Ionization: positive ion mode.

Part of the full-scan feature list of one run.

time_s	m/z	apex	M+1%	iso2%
990	647.618	6.0e1	-	-
990	645.585	4.8e1	-	-
990	615.542	4.4e1	-	-
990	407.331	3.4e1	-	-
990	492.447	3.2e1	-	-
990	447.888	1.1e1	-	-
990	586.515	5.1e1	-	-
990	712.658	2.9e1	-	-
990	398.321	2.6e1	-	-
990	136.018	2.3e1	-	-
990	147.929	2.1e1	-	-
990	681.580	1.9e1	-	-
991	619.583	6.6e1	-	-
991	549.506	4.9e1	-	-
991	532.475	4.3e1	-	-
991	498.890	3.7e1	-	-
991	443.334	3.5e1	-	-
991	486.492	2.0e1	-	-
991	522.488	6.0e1	-	-
991	559.474	4.8e1	-	-
991	670.612	4.7e1	-	-
991	523.496	3.8e1	-	-
991	639.647	3.5e1	-	-
991	685.618	3.2e1	-	-
991	756.725	1.5e1	-	-
992	577.536	6.7e1	-	-
992	702.682	5.4e1	-	-
992	570.578	4.6e1	-	-
992	496.468	4.4e1	-	-
992	698.648	4.1e1	-	-
992	482.462	3.8e1	-	-
992	556.574	3.7e1	-	-
992	614.542	5.9e1	-	-
992	549.500	5.0e1	-	-
992	566.873	4.1e1	-	-
992	661.477	3.5e1	-	-
992	478.431	2.4e1	-	-
992	519.448	2.1e1	-	-
992	493.431	1.7e1	-	-
992	357.255	1.4e1	-	-
992	462.402	1.2e1	-	-
993	362.920	5.6e1	-	-
993	520.482	5.5e1	-	-
993	600.543	5.3e1	-	-
993	547.478	4.5e1	-	-
993	584.491	2.3e1	-	-
993	702.861	2.2e1	-	-
993	731.706	2.1e1	-	-
993	493.451	1.8e1	-	-
993	149.927	1.4e1	-	-
993	633.594	6.3e1	-	-
993	690.669	5.4e1	-	-
993	671.608	4.7e1	-	-
993	587.519	4.1e1	-	-
993	407.319	2.6e1	-	-
993	504.453	2.6e1	-	-
993	713.652	2.3e1	-	-
993	304.968	1.7e1	-	-
993	102.126	1.4e1	-	-
994	644.595	7.3e1	-	-
994	526.515	6.6e1	-	-
994	539.523	5.4e1	-	-
994	157.080	5.2e1	-	-
994	566.883	4.6e1	-	-
994	716.691	4.3e1	-	-
994	613.512	3.6e1	-	-
994	102.092	2.2e1	-	-
994	184.981	2.0e1	-	-
994	171.147	1.0e1	-	-
994	609.591	6.7e1	-	-
994	551.525	5.7e1	-	-
994	628.574	5.4e1	-	-
994	657.586	5.4e1	-	-
994	610.171	5.0e1	-	-
994	601.525	4.5e1	-	-
994	530.452	3.0e1	-	-
994	513.513	2.3e1	-	-
995	678.659	6.7e1	-	-
995	603.546	6.6e1	-	-
995	605.556	6.4e1	-	-
995	338.336	3.6e1	-	-
995	611.513	2.3e1	-	-
995	186.147	2.3e1	-	-
995	600.532	5.3e1	-	-
995	469.914	4.3e1	-	-
995	518.459	3.7e1	-	-
995	728.673	3.6e1	-	-
995	722.722	3.6e1	-	-
995	741.671	2.0e1	-	-
995	462.389	1.1e1	-	-
996	545.472	3.2e1	-	-
996	571.482	3.0e1	-	-
996	612.180	2.9e1	-	-
996	492.443	2.5e1	-	-
996	772.760	1.4e1	-	-
996	680.675	4.6e1	-	-
996	655.586	3.9e1	-	-
996	699.638	3.7e1	-	-
996	341.265	2.9e1	-	-
996	544.474	2.6e1	-	-
